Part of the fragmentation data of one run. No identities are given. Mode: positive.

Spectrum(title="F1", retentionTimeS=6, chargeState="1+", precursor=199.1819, mass_to_charge=[83.0865,100.0759,111.1183,114.0563,126.9732,140.9522,144.9833,155.9764,177.9574,199.1805], int=[124,549,340,265,100,91,153,214,84,999])

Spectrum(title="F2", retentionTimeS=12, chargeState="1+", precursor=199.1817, mass_to_charge=[100.0760,111.1183,114.0563,126.9735,140.9529,144.9844,155.9765,177.9585,194.9458,199.1807], int=[731,311,340,311,283,341,281,278,295,999])

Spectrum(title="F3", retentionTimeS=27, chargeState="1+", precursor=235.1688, mass_to_charge=[88.0224,91.0297,148.8856,149.0976,179.1090,235.1728], int=[63,39,50,40,222,999])

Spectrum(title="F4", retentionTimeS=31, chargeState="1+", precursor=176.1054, mass_to_charge=[88.9688,118.0863,119.0492,125.0026,125.9626,128.9507,135.9470,146.9612,153.9579,172.9522], int=[201,257,169,209,209,999,461,908,389,222])

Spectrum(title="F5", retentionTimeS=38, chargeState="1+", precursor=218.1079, mass_to_charge=[133.0188,172.9545,189.0462,191.0588,194.9432,195.9429,196.9410,203.1461,209.0721,218.1077], int=[74,91,78,189,799,114,121,83,84,999])

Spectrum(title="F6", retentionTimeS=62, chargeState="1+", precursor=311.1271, mass_to_charge=[84.9602,188.0592,198.0465,216.0540,217.0603,234.0646,235.0699], int=[129,76,116,999,61,249,23])

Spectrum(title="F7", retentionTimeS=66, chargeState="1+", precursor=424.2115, mass_to_charge=[84.9612,188.0603,198.0467,216.0540,217.0608,234.0645,311.1271,312.1356,329.1414], int=[67,23,147,999,84,271,368,72,37])

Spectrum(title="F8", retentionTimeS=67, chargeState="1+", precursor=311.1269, mass_to_charge=[84.9610,90.9778,188.0621,198.0433,206.0719,216.0539,217.0580,234.0643,235.0711,248.9036], int=[171,41,78,142,22,999,69,297,20,21])

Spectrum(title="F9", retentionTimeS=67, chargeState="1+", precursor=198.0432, mass_to_charge=[84.9601,125.0025,128.9507,135.9451,146.9631,153.9556,158.9611,174.9849,188.0591,194.9462], int=[662,194,999,335,776,283,440,328,343,241])

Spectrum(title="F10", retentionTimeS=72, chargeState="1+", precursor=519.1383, mass_to_charge=[91.0578,149.0467,167.0555,225.0444,281.0541,283.0333,299.0609,300.0616,344.9823,415.0450], int=[284,176,396,71,109,68,999,366,219,106])

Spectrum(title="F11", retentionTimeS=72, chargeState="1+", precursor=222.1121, mass_to_charge=[113.9639,141.9604,155.9745,156.9824,159.9688,165.0546,177.9561,178.1222,200.9720,222.1158], int=[410,256,849,351,362,240,650,275,999,742])

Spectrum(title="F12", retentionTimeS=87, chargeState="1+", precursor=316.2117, mass_to_charge=[81.0710,84.0821,102.0928,115.0406,123.1168,159.0650,176.0941,216.1228,217.1266,294.8701], int=[84,83,427,84,239,228,305,999,124,56])

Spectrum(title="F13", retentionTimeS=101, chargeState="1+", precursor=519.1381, mass_to_charge=[91.0579,149.0464,167.0553,281.0542,283.0318,299.0614,300.0613,301.0622,344.9765,415.0437], int=[273,142,525,117,70,999,245,76,231,134])

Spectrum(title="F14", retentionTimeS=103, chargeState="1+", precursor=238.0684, mass_to_charge=[84.9608,89.0610,136.9059,197.0784,214.9169,215.9195,216.8956,216.9183,216.9658,238.0690], int=[123,273,347,479,177,291,117,481,118,999])

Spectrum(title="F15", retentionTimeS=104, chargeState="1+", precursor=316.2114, mass_to_charge=[81.0714,84.0824,102.0930,103.0964,115.0408,123.1186,124.1218,128.1073,184.1722,294.8733], int=[53,26,999,52,40,243,23,42,24,24])

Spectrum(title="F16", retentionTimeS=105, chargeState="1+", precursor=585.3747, mass_to_charge=[84.0821,123.1184,145.0507,166.1601,184.1695,202.1071,284.1900,285.1895,385.2755,585.3737], int=[307,225,55,65,856,510,518,188,170,999])

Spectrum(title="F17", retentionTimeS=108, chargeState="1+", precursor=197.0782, mass_to_charge=[106.9922,113.9641,125.0025,126.9555,133.9519,144.9656,158.0027,174.9856,176.0132,197.0812], int=[374,334,986,509,203,394,564,999,443,606])

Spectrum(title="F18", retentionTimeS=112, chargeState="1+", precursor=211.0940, mass_to_charge=[84.0818,123.0417,130.1226,188.9238,192.1034,193.9315,211.0940], int=[38,276,999,47,23,22,140])

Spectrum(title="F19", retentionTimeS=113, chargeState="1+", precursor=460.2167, mass_to_charge=[81.0709,99.0450,123.1182,145.0509,202.1071,203.0561,203.1131,260.1125,261.1195,460.2168], int=[75,71,274,94,999,98,78,795,81,921])

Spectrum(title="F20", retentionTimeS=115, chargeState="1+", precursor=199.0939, mass_to_charge=[88.9688,125.0025,125.9611,128.9507,135.9452,146.9611,153.9557,158.9611,176.9740,199.0938], int=[212,189,118,999,348,765,290,433,205,310])

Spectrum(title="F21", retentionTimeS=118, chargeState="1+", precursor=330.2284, mass_to_charge=[123.1179,124.0878,130.1236,173.0828,190.1097,207.1259,230.1383,231.1426,308.9038,330.2265], int=[93,41,92,150,155,50,584,78,47,999])

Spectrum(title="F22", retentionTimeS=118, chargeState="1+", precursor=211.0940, mass_to_charge=[109.0658,123.0417,130.1226,151.0403,188.9235,192.1032,193.9315,200.9207,205.9326,211.0934], int=[126,999,818,55,80,64,54,81,56,482])

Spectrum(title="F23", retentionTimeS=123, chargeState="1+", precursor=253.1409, mass_to_charge=[90.9780,99.9881,117.9988,123.0432,195.0985,197.1200,213.9223,231.9326,236.9406,253.1406], int=[200,72,78,198,350,186,753,309,78,999])

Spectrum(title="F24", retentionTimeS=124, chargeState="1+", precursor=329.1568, mass_to_charge=[123.1181,130.1229,137.0575,173.0807,183.0628,190.1073,197.0784,207.1240,230.1383,329.1566], int=[173,204,198,230,285,245,435,303,999,629])

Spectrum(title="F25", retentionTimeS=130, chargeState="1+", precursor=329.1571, mass_to_charge=[81.0710,102.0917,123.1185,124.0882,183.0649,207.1268,255.1226,264.8777,282.8861,329.1577], int=[98,999,271,94,193,277,106,213,92,391])

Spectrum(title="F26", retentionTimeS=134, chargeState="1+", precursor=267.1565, mass_to_charge=[137.1086,151.0740,181.0858,209.1145,210.1201,216.8937,234.9041,244.8858,245.8884,267.1562], int=[76,56,113,404,48,140,72,379,79,999])

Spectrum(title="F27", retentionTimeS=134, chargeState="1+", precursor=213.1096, mass_to_charge=[81.0323,88.0768,131.9309,135.1176,145.0438,149.9423,172.9788,183.0645,195.1009,213.1099], int=[105,92,38,39,35,116,35,59,45,999])

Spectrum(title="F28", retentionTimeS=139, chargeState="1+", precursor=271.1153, mass_to_charge=[84.9601,108.0459,156.0133,192.9103,197.0811,210.9205,220.9087,238.9197,248.9043,266.9152], int=[427,310,999,699,387,380,348,360,521,262])

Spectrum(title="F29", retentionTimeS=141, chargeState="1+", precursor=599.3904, mass_to_charge=[84.0821,102.0917,123.1182,184.1715,202.1085,216.1227,249.1119,298.2064,385.2745,599.3905], int=[187,997,213,82,84,516,628,207,168,999])

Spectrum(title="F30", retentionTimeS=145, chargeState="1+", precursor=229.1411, mass_to_charge=[84.9609,101.0610,119.0871,123.1181,147.1167,151.1136,175.1132,192.9122,193.1251,229.1406], int=[54,178,114,54,295,283,52,64,123,999])

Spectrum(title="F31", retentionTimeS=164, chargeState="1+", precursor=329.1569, mass_to_charge=[123.0432,137.0592,183.0630,197.0802,207.1266,208.8852,255.1200,264.8767,282.8847,329.1567], int=[161,178,273,74,145,66,359,230,85,999])

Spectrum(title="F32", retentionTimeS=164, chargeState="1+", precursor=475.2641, mass_to_charge=[81.0711,84.0820,102.0929,103.0960,123.1186,128.1090,238.8260,306.9841,452.3267,475.2648], int=[22,82,999,23,163,30,21,21,22,405])

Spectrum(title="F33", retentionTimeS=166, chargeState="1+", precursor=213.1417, mass_to_charge=[84.9607,88.0769,91.0555,95.0865,107.0867,129.0492,145.0430,149.9422,195.1345,213.1416], int=[64,164,146,49,59,124,247,153,112,999])

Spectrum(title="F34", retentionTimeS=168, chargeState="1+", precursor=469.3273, mass_to_charge=[84.0817,100.0770,123.1169,140.0697,168.1404,202.1102,329.2112,369.2375,370.2488,469.3267], int=[32,31,244,40,126,90,39,456,98,999])

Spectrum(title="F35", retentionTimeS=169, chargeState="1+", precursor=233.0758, mass_to_charge=[88.0226,99.9883,101.0607,117.9989,193.1341,193.9324,206.9807,211.9409,217.1103,233.0762], int=[95,286,72,210,205,211,100,320,264,999])

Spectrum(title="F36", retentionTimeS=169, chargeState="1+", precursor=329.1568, mass_to_charge=[123.0427,124.0879,137.0590,165.1148,183.0654,197.0816,226.8962,255.1237,264.8768,282.8860], int=[308,305,217,257,999,205,293,829,761,369])

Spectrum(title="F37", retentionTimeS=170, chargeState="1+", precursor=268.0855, mass_to_charge=[105.0344,138.0929,216.8934,227.0584,244.8893,245.0474,245.0691,246.0760,251.0433,263.0799], int=[54,132,63,430,161,126,999,141,56,639])

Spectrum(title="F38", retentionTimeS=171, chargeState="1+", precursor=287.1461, mass_to_charge=[90.9771,165.1151,197.1159,208.8847,220.9373,226.8934,236.8792,237.9117,264.8749,287.1460], int=[358,29,33,35,115,135,33,87,38,999])

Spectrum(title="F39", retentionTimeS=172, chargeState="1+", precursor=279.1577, mass_to_charge=[102.0923,123.1174,149.0233,150.0287,165.0904,193.0862,202.1096,223.1334,239.0927,279.1610], int=[48,60,999,99,44,138,36,91,100,350])

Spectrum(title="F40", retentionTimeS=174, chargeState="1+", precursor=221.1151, mass_to_charge=[90.9771,91.0555,119.0506,163.0409,174.9873,175.0277,178.1224,198.0217,199.9998,221.1148], int=[462,168,464,213,128,264,495,203,117,999])

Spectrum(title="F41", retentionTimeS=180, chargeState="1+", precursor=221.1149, mass_to_charge=[90.9770,91.0554,119.0493,135.0454,163.0387,163.0774,175.0300,178.1223,198.0207,221.1145], int=[999,223,969,223,378,284,281,879,315,971])

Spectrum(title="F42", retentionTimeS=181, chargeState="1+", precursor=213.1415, mass_to_charge=[88.0771,97.0651,129.0494,145.0426,149.9422,176.9397,179.1006,195.1343,197.1135,213.1415], int=[71,114,151,278,81,48,45,178,74,999])

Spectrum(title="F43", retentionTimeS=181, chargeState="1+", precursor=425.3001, mass_to_charge=[90.9777,123.1185,124.1211,140.0695,140.1451,168.1401,220.9371,367.2135,389.0103,425.3000], int=[36,173,42,79,198,44,44,44,42,999])

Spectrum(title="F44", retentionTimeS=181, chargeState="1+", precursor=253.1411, mass_to_charge=[90.9778,99.9880,123.0433,165.0907,166.0933,197.1190,213.9227,229.0767,231.9357,253.1449], int=[145,66,388,999,60,83,315,69,60,825])

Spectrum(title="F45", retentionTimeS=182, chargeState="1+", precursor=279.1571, mass_to_charge=[81.0710,87.0454,123.1179,149.0232,150.0282,202.1094,221.1143,223.1340,239.0913,279.1556], int=[49,104,55,999,97,108,354,103,45,690])

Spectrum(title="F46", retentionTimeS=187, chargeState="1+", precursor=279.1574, mass_to_charge=[123.1180,143.0949,149.0233,150.0281,202.1101,221.1145,228.9162,237.9110,239.0909,279.1569], int=[76,31,999,89,43,486,39,30,38,851])

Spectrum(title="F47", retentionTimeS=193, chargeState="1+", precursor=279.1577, mass_to_charge=[80.9488,123.1185,135.0811,149.0232,150.0277,193.0851,214.9253,221.1145,239.0915,279.1608], int=[35,58,34,999,54,34,34,182,40,428])

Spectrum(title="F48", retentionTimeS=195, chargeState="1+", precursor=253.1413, mass_to_charge=[90.9778,123.0432,181.0860,193.1234,195.1396,197.1196,213.9259,231.9344,235.1332,253.1407], int=[341,363,316,122,108,144,305,114,120,999])

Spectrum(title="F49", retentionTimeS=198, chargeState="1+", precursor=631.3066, mass_to_charge=[81.0713,123.1168,125.0974,202.1098,203.0579,260.1122,261.1199,326.1990,373.1962,631.3065], int=[73,459,271,306,367,999,74,157,588,644])

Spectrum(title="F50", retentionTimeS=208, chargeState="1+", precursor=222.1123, mass_to_charge=[113.9638,119.0491,131.9742,141.9584,155.9745,156.9823,159.9689,177.9562,200.9721,222.1157], int=[785,268,348,743,668,303,999,581,720,664])

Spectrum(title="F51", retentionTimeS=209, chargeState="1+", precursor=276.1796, mass_to_charge=[90.9780,99.9883,117.9990,211.9871,213.9228,229.9966,231.9366,235.1307,236.9422,276.1780], int=[223,292,212,225,999,167,220,411,258,98])

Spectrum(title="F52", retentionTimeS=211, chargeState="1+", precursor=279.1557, mass_to_charge=[101.0611,123.1182,133.0661,140.1449,149.0233,150.0285,221.1163,234.9638,256.9127,279.1559], int=[108,45,37,34,999,132,37,39,39,306])

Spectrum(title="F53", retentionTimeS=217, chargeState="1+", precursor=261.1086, mass_to_charge=[90.9770,109.1024,149.0250,175.0288,204.1409,205.1227,221.1177,224.0142,237.9125,261.1082], int=[378,68,240,58,59,67,59,54,228,999])

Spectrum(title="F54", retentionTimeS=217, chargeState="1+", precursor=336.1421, mass_to_charge=[91.0059,122.0978,149.0724,189.0750,214.0338,255.0946,273.1054,291.1115,336.1420], int=[56,82,118,58,123,96,391,580,999])

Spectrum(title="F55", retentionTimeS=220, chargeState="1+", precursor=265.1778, mass_to_charge=[109.1018,124.1132,151.0753,167.0675,189.8101,191.0723,207.1350,214.8968,249.1493,265.1779], int=[48,62,42,40,46,49,541,54,47,999])

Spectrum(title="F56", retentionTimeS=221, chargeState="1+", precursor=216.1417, mass_to_charge=[92.0540,111.0451,135.1186,153.1289,155.0720,157.0260,173.0831,176.1486,194.9459,216.1414], int=[139,53,93,51,147,272,104,108,249,999])

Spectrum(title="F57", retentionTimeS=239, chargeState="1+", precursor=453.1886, mass_to_charge=[105.9379,107.9092,140.0688,147.1842,227.0677,235.0412,248.7894,301.1451,413.2656,453.1876], int=[26,26,30,24,32,27,29,37,390,999])

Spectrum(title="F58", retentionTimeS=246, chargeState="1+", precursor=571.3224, mass_to_charge=[81.0711,123.1104,123.1183,140.0696,145.0514,150.0565,202.1071,203.1120,462.7145,571.3204], int=[42,38,208,44,184,34,999,64,43,383])

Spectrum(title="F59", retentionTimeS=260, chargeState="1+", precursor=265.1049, mass_to_charge=[95.0866,125.0967,169.0878,220.1347,229.2248,246.1446,265.1087], int=[59,61,100,52,61,62,999])

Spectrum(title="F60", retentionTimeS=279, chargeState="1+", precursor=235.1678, mass_to_charge=[90.9771,99.9881,117.9981,133.0648,172.9798,179.1084,193.9322,201.9244,213.9225,235.1679], int=[186,150,248,203,105,147,109,108,415,999])

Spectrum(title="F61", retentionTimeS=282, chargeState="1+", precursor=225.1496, mass_to_charge=[90.9771,93.0711,117.9812,124.0883,125.0707,158.9660,160.9739,161.9692,201.9761,225.1485], int=[583,69,74,73,101,76,55,122,63,999])

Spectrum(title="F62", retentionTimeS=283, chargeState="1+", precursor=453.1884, mass_to_charge=[123.1102,123.1182,140.0691,157.1790,210.1885,297.3714,301.1428,354.4202,413.2663,453.1877], int=[8,41,7,8,10,9,10,10,107,999])

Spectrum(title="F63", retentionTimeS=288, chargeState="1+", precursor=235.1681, mass_to_charge=[90.9772,99.9874,117.9989,172.9793,177.0566,179.1089,201.9254,213.0137,213.9226,235.1681], int=[280,242,175,149,173,157,134,71,489,999])

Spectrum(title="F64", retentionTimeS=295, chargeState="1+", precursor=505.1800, mass_to_charge=[89.1084,90.0924,119.0868,174.1297,175.1345,236.9641,437.1376,437.1929,438.1956,439.1989], int=[26,22,102,118,20,45,45,999,362,22])

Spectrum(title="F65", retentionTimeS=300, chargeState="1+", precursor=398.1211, mass_to_charge=[85.1023,101.0605,111.0452,119.0866,129.0559,133.0646,147.0655,379.3133,380.3157,381.3201], int=[44,100,51,47,50,347,82,999,592,157])

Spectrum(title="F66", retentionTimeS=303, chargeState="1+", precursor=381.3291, mass_to_charge=[123.0427,129.0481,131.0285,145.0426,213.0366,335.1519,341.1749,363.3185,365.3033,381.3289], int=[15,145,14,193,150,45,16,73,17,999])

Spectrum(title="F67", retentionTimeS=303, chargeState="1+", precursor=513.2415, mass_to_charge=[89.0609,101.0722,241.0679,297.1302,298.1374,363.1827,419.2397,466.2413,467.2534,513.2404], int=[239,249,411,999,225,204,599,919,248,818])

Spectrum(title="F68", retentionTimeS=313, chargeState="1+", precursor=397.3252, mass_to_charge=[119.0857,133.0664,296.2944,379.3131,380.3159,381.3231,397.3239], int=[78,79,251,999,310,51,256])

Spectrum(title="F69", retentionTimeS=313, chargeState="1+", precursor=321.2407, mass_to_charge=[81.0711,109.1026,123.1182,149.1340,287.2008,303.1998,303.2366,305.2105,306.2192,321.2451], int=[140,143,153,153,538,204,186,991,143,999])

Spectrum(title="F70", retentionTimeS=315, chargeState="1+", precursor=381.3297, mass_to_charge=[129.0479,131.0274,145.0427,185.0987,315.1903,347.2947,363.3185,364.3204,365.3041,381.3290], int=[147,24,174,17,29,20,62,24,33,999])

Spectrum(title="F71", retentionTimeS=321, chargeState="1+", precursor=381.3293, mass_to_charge=[129.0479,131.0271,133.0652,145.0426,315.1902,347.2880,363.3188,364.3208,365.3047,381.3290], int=[140,28,16,156,43,21,63,22,25,999])

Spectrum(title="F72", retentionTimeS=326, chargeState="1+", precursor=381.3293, mass_to_charge=[129.0479,131.0271,145.0427,146.0464,347.2892,363.3185,364.3213,365.3046,366.3000,381.3291], int=[141,22,178,13,19,66,29,30,14,999])

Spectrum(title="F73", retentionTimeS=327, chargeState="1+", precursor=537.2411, mass_to_charge=[199.0211,299.0612,300.0617,321.1305,322.1338,368.1311,369.1349,443.2405,490.2401,537.2415], int=[999,273,126,979,173,707,190,207,372,851])

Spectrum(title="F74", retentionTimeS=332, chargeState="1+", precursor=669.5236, mass_to_charge=[229.0016,339.2276,340.2297,343.2221,371.1689,507.4154,508.4178,583.4223,653.4899,669.5223], int=[146,860,237,140,225,893,415,88,99,999])

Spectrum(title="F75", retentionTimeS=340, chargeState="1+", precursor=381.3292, mass_to_charge=[129.0479,131.0270,145.0427,214.2531,339.2312,347.2901,363.3187,364.3211,365.3063,381.3291], int=[136,25,174,19,65,22,64,22,28,999])

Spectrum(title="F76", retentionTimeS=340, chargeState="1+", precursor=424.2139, mass_to_charge=[89.0601,333.1508,335.1663,336.1682,337.1819,338.1846,353.1763,355.1925,356.1954,365.1907], int=[38,63,321,82,999,279,80,909,234,53])

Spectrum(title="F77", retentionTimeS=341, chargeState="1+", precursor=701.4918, mass_to_charge=[89.0602,90.9771,91.0574,133.0860,167.0549,327.2265,328.2298,351.2489,373.2319,374.2354], int=[61,453,24,38,24,935,186,36,999,225])

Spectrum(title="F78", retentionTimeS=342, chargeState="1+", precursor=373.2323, mass_to_charge=[90.9771,91.0588,95.0866,283.2669,287.0115,327.1918,327.2264,328.2303,329.2463,357.0729], int=[689,135,52,73,83,63,999,255,64,73])

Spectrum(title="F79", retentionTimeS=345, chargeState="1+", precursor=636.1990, mass_to_charge=[85.0772,87.0930,89.0610,91.0585,100.0856,112.0876,220.9677,285.0106,355.0732,418.7115], int=[338,266,999,384,213,223,216,263,429,264])

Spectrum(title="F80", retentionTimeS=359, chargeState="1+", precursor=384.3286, mass_to_charge=[81.0707,83.0868,92.0530,95.0869,97.1026,160.9493,321.3210,338.3414,339.3456,384.3286], int=[27,31,79,30,34,32,28,102,27,999])

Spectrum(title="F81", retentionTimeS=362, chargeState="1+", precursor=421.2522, mass_to_charge=[171.1376,335.1663,337.1820,339.2045,355.1931,357.2079,358.2111,359.2099,375.2252,376.2280], int=[125,241,230,143,262,999,278,147,480,145])

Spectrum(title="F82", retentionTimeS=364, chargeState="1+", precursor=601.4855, mass_to_charge=[85.0765,197.0115,198.9909,213.0063,214.9855,229.0011,230.0014,232.9957,247.0118,601.4845], int=[137,174,121,307,398,999,176,238,277,539])

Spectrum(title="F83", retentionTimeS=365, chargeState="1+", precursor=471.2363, mass_to_charge=[85.0771,142.9384,171.0160,249.0672,305.1293,361.1923,391.2791,392.2898,417.2549,471.2357], int=[7,165,8,11,22,42,25,8,21,999])

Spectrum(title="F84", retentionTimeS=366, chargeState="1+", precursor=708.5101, mass_to_charge=[383.1401,439.2025,495.2650,496.2686,551.3279,552.3313,607.3904,608.3943,663.4522,664.4557], int=[264,546,999,537,460,323,504,304,413,312])

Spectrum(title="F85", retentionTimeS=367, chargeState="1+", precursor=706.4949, mass_to_charge=[383.1398,439.2025,495.2649,496.2684,551.3276,552.3309,607.3902,608.3937,663.4527,664.4557], int=[266,576,999,282,492,149,533,175,451,161])

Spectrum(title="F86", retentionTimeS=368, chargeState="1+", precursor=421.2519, mass_to_charge=[335.1719,337.1830,339.1978,353.1840,355.1921,357.2081,358.2114,359.2095,375.2252,376.2208], int=[211,163,129,97,175,999,234,117,362,132])

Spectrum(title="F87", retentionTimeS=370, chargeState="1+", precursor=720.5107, mass_to_charge=[383.1465,439.2033,440.2147,495.2649,496.2694,504.4023,505.4142,551.3282,607.3901,663.4539], int=[318,675,244,999,418,547,285,423,529,409])

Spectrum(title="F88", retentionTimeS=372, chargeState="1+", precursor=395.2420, mass_to_charge=[91.9240,109.1024,110.0721,112.0879,303.2318,331.1809,349.1943,349.2401,350.2427,395.2400], int=[42,38,52,41,55,43,54,325,113,999])

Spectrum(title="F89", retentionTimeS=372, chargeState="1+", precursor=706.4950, mass_to_charge=[383.1398,439.2024,495.2648,496.2682,551.3275,552.3309,607.3900,608.3935,663.4525,664.4557], int=[256,541,999,319,530,190,507,213,441,186])

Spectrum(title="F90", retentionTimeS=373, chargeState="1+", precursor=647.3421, mass_to_charge=[85.0769,112.0882,179.7958,239.0892,410.2762,461.6966,527.3881,528.4051,568.4039,647.3397], int=[17,22,15,17,24,16,146,55,15,999])

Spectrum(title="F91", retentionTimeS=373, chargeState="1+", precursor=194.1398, mass_to_charge=[85.0765,110.0715,111.0919,112.0871,136.0867,149.0819,151.0997,153.1132,177.1132,194.1428], int=[400,614,747,999,765,602,380,580,497,748])

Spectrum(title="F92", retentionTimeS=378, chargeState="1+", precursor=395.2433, mass_to_charge=[85.0771,89.0607,95.0870,123.1181,303.2343,331.1795,349.1950,349.2337,350.2433,395.2404], int=[40,41,42,46,124,77,91,426,133,999])

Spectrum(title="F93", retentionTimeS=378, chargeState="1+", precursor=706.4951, mass_to_charge=[383.1402,439.2025,495.2650,496.2683,551.3278,552.3310,607.3911,608.3925,663.4529,664.4567], int=[244,555,999,349,568,200,461,199,398,178])

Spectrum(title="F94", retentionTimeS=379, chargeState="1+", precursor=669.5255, mass_to_charge=[85.0774,229.0050,339.2279,340.2339,507.4157,508.4194,589.4360,651.5256,653.5038,669.5242], int=[143,218,920,235,999,372,134,143,137,954])

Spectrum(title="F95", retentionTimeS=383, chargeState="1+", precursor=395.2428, mass_to_charge=[81.0707,95.0864,97.1023,109.1027,303.2305,349.1940,349.2330,350.2438,354.3782,395.2406], int=[95,75,108,123,78,111,403,125,189,999])

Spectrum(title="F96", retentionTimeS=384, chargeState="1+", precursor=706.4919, mass_to_charge=[178.9060,258.8714,383.1417,439.2027,495.2659,496.2703,551.3290,607.3898,608.4020,663.4505], int=[301,839,282,518,999,408,531,519,256,510])

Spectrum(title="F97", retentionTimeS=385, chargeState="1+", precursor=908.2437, mass_to_charge=[91.0578,149.0452,167.0576,225.0427,239.0950,299.0610,355.0770,359.0351,419.0021,534.9803], int=[999,247,730,220,553,361,227,183,180,176])

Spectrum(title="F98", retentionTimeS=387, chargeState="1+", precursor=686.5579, mass_to_charge=[81.0711,83.0869,85.1025,95.0870,109.1028,341.2685,342.2723,367.2838,368.2948,523.4781], int=[96,112,102,171,134,999,280,650,173,52])

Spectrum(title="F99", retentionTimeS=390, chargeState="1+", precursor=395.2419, mass_to_charge=[81.0710,83.0865,110.0724,174.9918,189.0076,303.2338,331.1820,349.1960,349.2410,395.2397], int=[65,76,84,63,71,82,83,87,373,999])

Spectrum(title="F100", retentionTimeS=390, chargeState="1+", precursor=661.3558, mass_to_charge=[112.0877,133.0871,439.2068,471.3720,495.2629,541.4162,542.4142,551.3258,607.4002,661.3559], int=[36,42,44,36,198,125,39,143,90,999])

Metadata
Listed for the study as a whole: Homo sapiens, environmental samples
Mass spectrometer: Orbitrap (Q-Exactive)
Preparation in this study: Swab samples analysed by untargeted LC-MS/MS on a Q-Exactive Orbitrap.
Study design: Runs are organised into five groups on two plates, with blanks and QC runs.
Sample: material: swab
Repository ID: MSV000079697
